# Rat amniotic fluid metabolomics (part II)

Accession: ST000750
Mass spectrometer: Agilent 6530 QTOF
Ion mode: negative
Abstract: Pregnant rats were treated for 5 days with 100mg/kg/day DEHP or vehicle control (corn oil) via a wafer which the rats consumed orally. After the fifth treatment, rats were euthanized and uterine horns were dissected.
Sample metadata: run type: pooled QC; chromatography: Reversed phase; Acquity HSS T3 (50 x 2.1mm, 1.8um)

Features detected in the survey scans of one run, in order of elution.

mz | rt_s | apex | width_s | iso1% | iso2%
818.561 | 1453 | 2.2e3 | 4 | 38 | -
739.545 | 1454 | 3.1e3 | 3 | 56 | 47
814.559 | 1454 | 2.6e3 | 7 | - | -
732.504 | 1454 | 2.4e3 | 4 | 46 | -
581.447 | 1455 | 2.0e3 | 3 | - | -
293.178 | 1455 | 2.0e3 | 18 | - | -
830.500 | 1455 | 3.7e3 | 4 | 57 | -
936.506 | 1456 | 2.3e3 | 5 | 66 | 31
876.576 | 1456 | 1.7e3 | 8 | - | -
311.168 | 1456 | 1.7e3 | 8 | - | -
918.549 | 1456 | 1.1e4 | 5 | 53 | 20
770.515 | 1456 | 5.4e3 | 5 | 47 | 17
980.517 | 1456 | 3.6e3 | 5 | 62 | 25
132.868 | 1456 | 2.3e3 | 17 | - | -
799.595 | 1457 | 1.6e3 | 5 | - | -
761.583 | 1457 | 9.0e3 | 4 | - | -
788.976 | 1457 | 3.8e3 | 27 | - | -
894.549 | 1458 | 8.3e3 | 3 | 53 | 16
956.521 | 1458 | 2.5e3 | 3 | 52 | -
912.511 | 1458 | 2.4e3 | 4 | 57 | 30
696.498 | 1459 | 3.3e3 | 4 | 48 | 18
792.553 | 1459 | 3.3e3 | 3 | 50 | -
708.499 | 1459 | 2.7e3 | 4 | 55 | -
794.565 | 1459 | 1.7e3 | 3 | 54 | -
806.502 | 1459 | 1.7e3 | 3 | 64 | -
248.968 | 1459 | 1.5e3 | 7 | - | -
561.489 | 1459 | 2.9e3 | 15 | 42 | 12
637.540 | 1459 | 1.8e3 | 10 | 36 | -
768.555 | 1463 | 1.5e3 | 4 | 46 | -
772.592 | 1464 | 2.7e3 | 4 | 53 | 23
572.482 | 1464 | 3.3e3 | 5 | 39 | 41
876.578 | 1465 | 3.5e3 | 5 | 48 | -
888.513 | 1465 | 2.8e3 | 7 | 63 | 30
663.409 | 1465 | 2.0e3 | 7 | 47 | -
148.930 | 1465 | 1.6e3 | 4 | - | -
870.549 | 1466 | 7.6e3 | 5 | 59 | 16
353.342 | 1466 | 1.5e3 | 3 | - | -
734.513 | 1466 | 2.9e3 | 6 | - | -
932.520 | 1466 | 2.4e3 | 5 | 49 | 18
776.534 | 1467 | 2.0e3 | 3 | 50 | -
938.526 | 1467 | 1.9e3 | 5 | 78 | -
129.936 | 1467 | 7.5e3 | 10 | - | -
217.952 | 1468 | 8.7e3 | 7 | - | -
173.928 | 1468 | 8.3e3 | 9 | - | -
842.547 | 1468 | 7.8e3 | 4 | 52 | 52
920.562 | 1468 | 6.3e3 | 4 | 58 | 19
982.533 | 1468 | 2.3e3 | 5 | 55 | 20
832.517 | 1468 | 2.1e3 | 4 | - | -
174.956 | 1468 | 8.0e3 | 9 | - | -
231.930 | 1468 | 1.5e3 | 8 | - | -
134.866 | 1469 | 2.6e3 | 12 | - | -
790.556 | 1469 | 7.4e3 | 5 | - | -
836.578 | 1469 | 1.5e3 | 8 | - | -
159.947 | 1470 | 2.0e3 | 8 | - | -
164.927 | 1470 | 1.5e3 | 8 | - | -
596.294 | 1471 | 2.0e3 | 6 | 38 | 42
558.302 | 1471 | 1.9e3 | 3 | 53 | -
990.698 | 1471 | 1.6e3 | 2 | 64 | -
958.535 | 1471 | 3.3e3 | 5 | 51 | -
132.868 | 1471 | 2.6e3 | 40 | - | -
545.296 | 1471 | 2.1e3 | 4 | 55 | -
896.562 | 1472 | 1.1e4 | 7 | 53 | -
242.943 | 1472 | 1.8e3 | 9 | - | -
606.322 | 1472 | 4.1e3 | 5 | 39 | 19
914.524 | 1472 | 2.6e3 | 12 | - | -
950.621 | 1472 | 1.8e3 | 2 | - | -
519.405 | 1473 | 7.6e3 | 3 | 39 | -
598.496 | 1473 | 7.3e3 | 3 | 43 | 38
840.575 | 1473 | 6.4e3 | 3 | - | -
119.036 | 1473 | 5.9e3 | 21 | - | -
277.145 | 1473 | 5.7e3 | 6 | 25 | -
98.939 | 1473 | 4.1e3 | 8 | - | -
132.941 | 1473 | 4.0e3 | 8 | - | -
557.452 | 1473 | 3.6e3 | 3 | 44 | -
391.288 | 1473 | 2.5e3 | 35 | 34 | -
429.372 | 1473 | 2.1e3 | 3 | 36 | -
221.946 | 1473 | 2.0e3 | 13 | - | -
311.170 | 1473 | 2.0e3 | 10 | - | -
509.374 | 1473 | 2.0e3 | 2 | 46 | -
452.278 | 1473 | 1.9e3 | 5 | - | -
507.362 | 1473 | 1.7e3 | 4 | 32 | -
691.535 | 1473 | 1.5e3 | 9 | 57 | -
687.544 | 1473 | 9.7e3 | 3 | 47 | 14
778.547 | 1473 | 8.2e3 | 3 | 53 | 22
894.445 | 1473 | 6.9e3 | 3 | 55 | -
738.511 | 1473 | 6.2e3 | 4 | 47 | -
619.289 | 1473 | 5.0e3 | 4 | 38 | 16
808.516 | 1473 | 4.7e3 | 4 | 52 | -
507.273 | 1473 | 4.5e3 | 5 | 26 | -
542.291 | 1473 | 4.0e3 | 7 | - | -
461.360 | 1473 | 3.7e3 | 4 | 43 | -
323.219 | 1473 | 3.7e3 | 4 | - | -
379.268 | 1473 | 3.5e3 | 21 | 32 | -
607.457 | 1473 | 3.5e3 | 3 | - | -
531.274 | 1473 | 3.5e3 | 6 | 38 | 17
864.574 | 1473 | 3.5e3 | 4 | 49 | -
293.178 | 1473 | 3.4e3 | 5 | - | -
495.317 | 1473 | 3.0e3 | 6 | 32 | -
788.536 | 1473 | 2.9e3 | 5 | - | -
351.251 | 1473 | 2.7e3 | 4 | - | -
888.521 | 1473 | 2.7e3 | 3 | - | -
595.289 | 1473 | 2.6e3 | 4 | - | -
179.056 | 1473 | 2.6e3 | 5 | - | -
110.976 | 1473 | 2.5e3 | 6 | - | -
543.295 | 1473 | 2.4e3 | 4 | 35 | -
781.559 | 1473 | 2.4e3 | 4 | - | -
672.499 | 1473 | 2.3e3 | 3 | - | -
377.272 | 1473 | 2.3e3 | 6 | - | -
911.569 | 1473 | 2.3e3 | 5 | - | -
782.542 | 1473 | 2.2e3 | 3 | 67 | 51
797.553 | 1473 | 2.1e3 | 6 | - | -
281.247 | 1473 | 2.1e3 | 4 | - | -
659.388 | 1473 | 2.1e3 | 4 | 50 | -
386.237 | 1473 | 2.0e3 | 6 | - | -
529.280 | 1473 | 2.0e3 | 7 | - | -
190.928 | 1473 | 1.9e3 | 4 | - | -
881.526 | 1473 | 1.9e3 | 5 | 68 | 83
660.498 | 1473 | 1.8e3 | 3 | - | -
479.285 | 1473 | 1.7e3 | 7 | - | -
913.708 | 1473 | 1.6e3 | 5 | 74 | -
705.543 | 1473 | 1.6e3 | 7 | 57 | 50
921.694 | 1473 | 1.6e3 | 3 | 71 | 69
929.698 | 1473 | 1.5e3 | 3 | - | -
142.929 | 1473 | 1.5e3 | 12 | - | -
912.550 | 1473 | 1.5e3 | 3 | 66 | -
485.272 | 1474 | 9.7e3 | 3 | - | -
393.373 | 1474 | 9.7e3 | 3 | 27 | -
833.520 | 1474 | 8.9e3 | 5 | - | -
255.232 | 1474 | 8.1e3 | 4 | 19 | -
192.928 | 1474 | 7.3e3 | 3 | - | -
792.540 | 1474 | 7.1e3 | 7 | - | -
486.278 | 1474 | 6.6e3 | 4 | 38 | 19
283.264 | 1474 | 6.6e3 | 4 | 20 | -
714.511 | 1474 | 5.5e3 | 4 | 59 | -
663.409 | 1474 | 5.2e3 | 4 | 40 | 44
657.474 | 1474 | 3.9e3 | 4 | 54 | -
661.398 | 1474 | 3.8e3 | 4 | 49 | -
762.519 | 1474 | 3.5e3 | 4 | - | -
148.930 | 1474 | 3.4e3 | 5 | - | -
541.304 | 1474 | 3.2e3 | 3 | - | -
403.164 | 1474 | 3.1e3 | 5 | 22 | 44
194.924 | 1474 | 2.8e3 | 4 | - | -
789.549 | 1474 | 2.5e3 | 5 | - | -
760.534 | 1474 | 2.4e3 | 4 | 53 | -
889.712 | 1474 | 2.3e3 | 4 | 67 | 28
431.191 | 1474 | 2.3e3 | 5 | - | -
710.514 | 1474 | 2.0e3 | 5 | 61 | -
117.928 | 1474 | 1.8e3 | 4 | - | -
571.293 | 1474 | 1.7e3 | 6 | - | -
939.722 | 1474 | 1.7e3 | 4 | 64 | -
728.524 | 1474 | 7.9e3 | 4 | 42 | -
596.525 | 1475 | 3.1e3 | 5 | - | -
674.511 | 1475 | 1.9e3 | 4 | - | -
870.446 | 1475 | 1.1e4 | 4 | 52 | 52
562.297 | 1475 | 2.8e3 | 7 | - | -
874.449 | 1475 | 1.6e3 | 3 | - | -
724.871 | 1476 | 7.8e3 | 3 | - | -
868.448 | 1476 | 1.5e3 | 3 | 58 | -
528.274 | 1476 | 3.6e3 | 8 | - | -
822.437 | 1476 | 3.0e3 | 4 | 66 | 25
101.024 | 1476 | 2.5e3 | 8 | - | -
552.272 | 1476 | 1.9e3 | 11 | - | -
512.282 | 1476 | 1.6e3 | 7 | - | -
303.231 | 1476 | 1.5e3 | 4 | - | -
752.525 | 1477 | 1.1e4 | 4 | 46 | -
128.949 | 1477 | 4.7e3 | 9 | - | -
754.536 | 1477 | 4.4e3 | 6 | 43 | 19
842.558 | 1477 | 3.6e3 | 7 | - | -
574.496 | 1477 | 2.7e3 | 4 | 38 | 45
843.573 | 1477 | 2.7e3 | 9 | - | -
504.266 | 1477 | 2.1e3 | 7 | - | -
136.891 | 1477 | 1.5e3 | 10 | - | -
878.586 | 1478 | 4.3e3 | 11 | 56 | -
633.474 | 1478 | 1.8e3 | 8 | - | -
134.882 | 1478 | 3.1e3 | 5 | - | -
840.571 | 1479 | 1.0e4 | 5 | 49 | -
851.624 | 1479 | 1.9e3 | 6 | - | -
824.620 | 1479 | 1.5e3 | 6 | - | -
766.513 | 1480 | 6.5e3 | 2 | 43 | -
768.535 | 1480 | 3.8e3 | 5 | 43 | 37
701.521 | 1480 | 1.8e3 | 5 | - | -
846.551 | 1481 | 5.1e3 | 6 | 51 | 15
159.947 | 1481 | 2.8e3 | 9 | - | -
583.461 | 1481 | 2.3e3 | 5 | - | -
449.361 | 1481 | 1.7e3 | 4 | - | -
118.925 | 1481 | 1.7e3 | 21 | - | -
573.435 | 1481 | 1.7e3 | 4 | - | -
916.533 | 1481 | 1.7e3 | 5 | 50 | -
381.374 | 1482 | 7.1e3 | 4 | 26 | -
173.956 | 1482 | 4.3e3 | 5 | - | -
596.527 | 1482 | 3.5e3 | 4 | 43 | -
134.865 | 1482 | 2.6e3 | 10 | - | -
946.542 | 1482 | 1.5e3 | 4 | 46 | -
510.301 | 1482 | 1.5e3 | 4 | 46 | -
174.956 | 1482 | 9.5e3 | 10 | - | -
173.929 | 1482 | 8.9e3 | 8 | - | -
884.561 | 1482 | 3.1e3 | 4 | - | -
242.943 | 1482 | 2.4e3 | 11 | - | -
119.909 | 1482 | 2.1e3 | 6 | - | -
164.927 | 1482 | 2.0e3 | 8 | - | -
231.931 | 1482 | 2.0e3 | 8 | - | -
819.568 | 1482 | 1.9e3 | 2 | - | -
203.972 | 1482 | 1.4e3 | 8 | - | -
808.544 | 1482 | 1.4e3 | 5 | 45 | -
217.952 | 1483 | 9.8e3 | 8 | 23 | 9
922.566 | 1483 | 3.3e3 | 5 | 58 | 18
844.563 | 1483 | 2.7e3 | 7 | 62 | -
163.898 | 1483 | 2.2e3 | 6 | - | -
115.956 | 1483 | 2.1e3 | 10 | - | -
904.569 | 1483 | 1.6e3 | 4 | 61 | -
836.582 | 1484 | 1.1e4 | 4 | 50 | 17
880.570 | 1484 | 4.8e3 | 3 | 49 | 21
942.539 | 1484 | 1.7e3 | 3 | 53 | -
792.546 | 1485 | 2.5e3 | 8 | - | -
791.565 | 1485 | 2.5e3 | 4 | - | -
862.573 | 1486 | 2.8e3 | 4 | 56 | -
584.526 | 1486 | 2.5e3 | 4 | 46 | -
752.542 | 1486 | 2.4e3 | 4 | - | -
896.461 | 1486 | 2.4e3 | 4 | 53 | -
788.580 | 1488 | 6.8e3 | 6 | 56 | -
683.490 | 1488 | 4.5e3 | 5 | 48 | -
367.358 | 1489 | 5.9e3 | 4 | 32 | -
435.346 | 1489 | 1.7e3 | 4 | 30 | -
515.288 | 1489 | 1.5e3 | 4 | - | -
890.523 | 1489 | 3.0e3 | 8 | 66 | 27
633.474 | 1489 | 2.9e3 | 4 | 43 | -
798.545 | 1490 | 4.4e3 | 5 | 59 | 20
872.563 | 1490 | 1.0e4 | 8 | 51 | 15
824.580 | 1490 | 1.6e3 | 5 | 52 | -
760.529 | 1491 | 8.4e3 | 4 | 57 | 28
934.534 | 1491 | 3.5e3 | 5 | 56 | -
862.562 | 1491 | 2.6e3 | 9 | 45 | -
659.489 | 1491 | 8.8e3 | 7 | 41 | 11
651.459 | 1491 | 1.6e3 | 7 | - | -
777.605 | 1492 | 2.4e3 | 5 | - | -
115.957 | 1492 | 2.0e3 | 9 | - | -
827.628 | 1493 | 6.3e3 | 6 | - | -
828.601 | 1493 | 4.7e3 | 5 | - | -
829.594 | 1493 | 2.3e3 | 7 | - | -
609.474 | 1493 | 7.7e3 | 6 | 42 | 12
868.564 | 1493 | 5.1e3 | 5 | 47 | 50
599.445 | 1493 | 4.1e3 | 5 | 41 | 39
906.584 | 1493 | 2.8e3 | 5 | 58 | -
946.579 | 1494 | 5.8e3 | 5 | 62 | -
964.538 | 1494 | 1.6e3 | 4 | 51 | -
217.952 | 1495 | 1.1e4 | 8 | 21 | 6
173.956 | 1495 | 4.7e3 | 6 | - | -
649.461 | 1495 | 3.5e3 | 6 | 44 | -
231.931 | 1495 | 2.1e3 | 8 | - | -
842.594 | 1495 | 3.2e3 | 5 | 54 | -
159.948 | 1495 | 2.4e3 | 10 | - | -
132.942 | 1495 | 2.1e3 | 17 | - | -
242.943 | 1495 | 2.1e3 | 11 | - | -
163.898 | 1495 | 1.8e3 | 7 | - | -
164.927 | 1495 | 1.7e3 | 9 | - | -
362.944 | 1495 | 1.6e3 | 7 | - | -
814.596 | 1496 | 7.4e3 | 4 | 50 | -
898.578 | 1496 | 4.4e3 | 3 | 48 | -
789.610 | 1496 | 2.3e3 | 6 | - | -
118.925 | 1496 | 1.8e3 | 9 | - | -
134.890 | 1496 | 1.7e3 | 6 | - | -
203.972 | 1496 | 1.6e3 | 9 | - | -
922.580 | 1497 | 6.5e3 | 5 | 65 | -
984.550 | 1497 | 2.1e3 | 5 | 63 | 25
834.529 | 1497 | 4.6e3 | 6 | 56 | -
858.551 | 1497 | 1.7e3 | 5 | - | -
844.564 | 1498 | 1.0e4 | 5 | 52 | 48
940.539 | 1499 | 2.2e3 | 7 | 67 | 32
914.477 | 1499 | 1.7e3 | 5 | 53 | -
762.554 | 1499 | 4.6e3 | 6 | 54 | -
776.558 | 1501 | 6.0e3 | 8 | 51 | 19
712.529 | 1501 | 7.3e3 | 5 | 52 | 16
765.584 | 1502 | 1.4e3 | 5 | - | -
752.551 | 1503 | 2.9e3 | 11 | - | -
890.473 | 1503 | 2.0e3 | 5 | 48 | 50
833.591 | 1504 | 9.2e3 | 6 | - | -
857.525 | 1504 | 3.4e3 | 5 | 66 | -
810.531 | 1504 | 1.8e3 | 7 | - | -
780.553 | 1504 | 1.5e3 | 9 | - | -
853.643 | 1505 | 6.8e3 | 7 | - | -
763.550 | 1505 | 2.2e3 | 5 | - | -
916.537 | 1505 | 3.5e3 | 9 | 62 | 30
834.528 | 1505 | 2.5e3 | 15 | 44 | -
395.389 | 1506 | 5.7e3 | 5 | 36 | 6
800.623 | 1506 | 2.9e3 | 6 | 54 | -
463.378 | 1506 | 1.5e3 | 4 | 39 | -
625.460 | 1506 | 5.9e3 | 5 | 43 | 41
960.549 | 1506 | 4.5e3 | 8 | 53 | 23
600.513 | 1506 | 2.4e3 | 6 | 44 | 43
915.728 | 1506 | 1.5e3 | 8 | 71 | -
922.586 | 1507 | 1.6e3 | 11 | 46 | -
173.927 | 1507 | 1.1e4 | 28 | - | -
868.650 | 1507 | 1.6e3 | 5 | 51 | -
781.560 | 1508 | 1.6e3 | 13 | - | -
709.506 | 1508 | 4.5e3 | 5 | 39 | 16
870.580 | 1508 | 2.4e3 | 7 | 67 | 62
134.865 | 1508 | 2.1e3 | 4 | - | -
710.506 | 1508 | 1.9e3 | 6 | 37 | -
751.548 | 1509 | 1.1e4 | 11 | - | -
764.579 | 1509 | 6.1e3 | 5 | 57 | -
948.591 | 1509 | 3.3e3 | 7 | 57 | -
115.956 | 1509 | 2.9e3 | 44 | - | -
966.563 | 1509 | 2.8e3 | 11 | 56 | 26
815.624 | 1509 | 2.2e3 | 8 | - | -
888.560 | 1509 | 2.2e3 | 10 | - | -
699.478 | 1509 | 2.0e3 | 6 | - | -
788.582 | 1510 | 9.7e3 | 5 | 49 | 19
838.595 | 1510 | 4.6e3 | 6 | 50 | -
159.948 | 1510 | 3.5e3 | 41 | - | -
192.928 | 1510 | 2.6e3 | 21 | - | -
827.630 | 1510 | 1.8e3 | 7 | - | -
203.972 | 1511 | 2.7e3 | 17 | - | -
818.591 | 1511 | 1.1e4 | 5 | 52 | -
858.588 | 1511 | 2.6e3 | 7 | - | -
858.600 | 1512 | 2.4e3 | 3 | 39 | -
428.188 | 1512 | 2.5e3 | 11 | 39 | 13
362.944 | 1512 | 2.1e3 | 14 | - | -
165.895 | 1512 | 1.8e3 | 11 | - | -
207.923 | 1512 | 1.5e3 | 10 | - | -
802.567 | 1513 | 1.8e3 | 10 | - | -
864.608 | 1513 | 1.6e3 | 7 | 61 | -
862.584 | 1513 | 2.2e3 | 5 | 58 | -
134.891 | 1514 | 4.7e3 | 4 | - | -
842.536 | 1514 | 3.6e3 | 4 | 54 | -
465.305 | 1514 | 7.2e3 | 33 | 30 | 12
326.187 | 1514 | 1.6e3 | 27 | - | -
136.893 | 1515 | 2.7e3 | 10 | 18 | -
904.510 | 1515 | 1.7e3 | 4 | 48 | -
381.374 | 1515 | 1.6e3 | 4 | - | -
841.633 | 1515 | 5.2e3 | 7 | - | -
575.444 | 1515 | 2.6e3 | 5 | 37 | 41
816.612 | 1516 | 3.6e3 | 5 | 45 | -
685.504 | 1517 | 9.7e3 | 5 | 43 | 14
231.931 | 1517 | 2.7e3 | 42 | - | -
173.926 | 1517 | 1.0e4 | 27 | - | -
826.641 | 1517 | 9.2e3 | 5 | 57 | 20
173.957 | 1517 | 5.5e3 | 12 | - | -
986.564 | 1517 | 4.3e3 | 9 | 56 | 25
992.578 | 1517 | 2.2e3 | 12 | 66 | -
585.473 | 1517 | 1.8e3 | 4 | - | -
702.546 | 1518 | 3.4e3 | 4 | 42 | 12
914.568 | 1518 | 1.8e3 | 12 | - | -
636.556 | 1518 | 9.0e3 | 4 | 46 | 12
846.580 | 1518 | 8.0e3 | 8 | 55 | 50
147.927 | 1519 | 1.6e3 | 7 | - | -
792.562 | 1519 | 8.6e3 | 4 | 57 | -
942.554 | 1519 | 2.9e3 | 10 | 69 | 33
861.554 | 1519 | 2.3e3 | 34 | - | -
840.611 | 1520 | 5.0e3 | 14 | - | -
880.605 | 1520 | 8.9e3 | 6 | 54 | 21
838.597 | 1521 | 7.2e3 | 6 | 56 | -
818.534 | 1522 | 9.3e3 | 5 | 51 | 20
850.473 | 1522 | 2.3e3 | 5 | 63 | -
654.478 | 1523 | 2.1e3 | 8 | - | -
834.522 | 1523 | 1.7e3 | 7 | - | -
800.561 | 1523 | 1.7e3 | 6 | 58 | -
889.574 | 1523 | 1.6e3 | 7 | 63 | -
795.589 | 1523 | 1.6e3 | 7 | - | -
852.657 | 1523 | 9.6e3 | 5 | 58 | -
842.628 | 1524 | 4.5e3 | 6 | 59 | -
871.614 | 1524 | 4.5e3 | 6 | 54 | 22
793.598 | 1524 | 3.4e3 | 4 | - | -
933.591 | 1524 | 2.1e3 | 6 | - | -
938.600 | 1524 | 1.8e3 | 4 | - | -
845.619 | 1524 | 1.6e3 | 6 | - | -
939.605 | 1525 | 2.3e3 | 5 | - | -
134.892 | 1525 | 4.5e3 | 14 | - | -
864.610 | 1525 | 3.1e3 | 9 | 49 | -
806.593 | 1526 | 1.0e4 | 5 | 50 | 15
101.024 | 1526 | 2.5e3 | 22 | - | -
814.599 | 1526 | 6.6e3 | 6 | 61 | -
794.540 | 1526 | 3.7e3 | 4 | 69 | -
796.561 | 1526 | 2.2e3 | 4 | 51 | 39
883.593 | 1526 | 1.5e3 | 9 | - | -
874.581 | 1527 | 2.0e3 | 8 | - | -
339.200 | 1527 | 2.6e3 | 30 | - | -
611.489 | 1528 | 4.3e3 | 5 | 48 | 11
132.940 | 1529 | 4.7e3 | 15 | - | -
662.545 | 1529 | 1.5e3 | 7 | - | -
148.932 | 1529 | 1.6e3 | 12 | - | -
845.604 | 1530 | 2.0e3 | 8 | - | -
776.560 | 1530 | 1.1e4 | 6 | 46 | 19
866.626 | 1530 | 2.8e3 | 7 | 58 | 22
675.476 | 1531 | 1.5e3 | 5 | 51 | 47
428.187 | 1532 | 2.0e3 | 38 | 40 | -
970.571 | 1532 | 2.0e3 | 5 | 57 | 23
908.601 | 1533 | 4.3e3 | 5 | 60 | 21
926.565 | 1533 | 1.8e3 | 5 | 59 | -
888.583 | 1533 | 1.5e3 | 12 | - | -
959.602 | 1533 | 3.5e3 | 10 | 63 | -
752.560 | 1534 | 8.7e3 | 6 | 56 | 17
897.631 | 1534 | 8.1e3 | 10 | 58 | 20
819.615 | 1534 | 6.2e3 | 10 | 60 | 49
915.590 | 1534 | 3.0e3 | 11 | 71 | 35
965.617 | 1534 | 1.9e3 | 10 | 68 | -
887.582 | 1534 | 2.7e3 | 10 | - | -
857.521 | 1536 | 1.6e3 | 4 | - | -
825.578 | 1536 | 1.6e3 | 6 | - | -
794.571 | 1536 | 5.1e3 | 5 | 52 | 19
728.559 | 1536 | 2.1e3 | 6 | 45 | 18
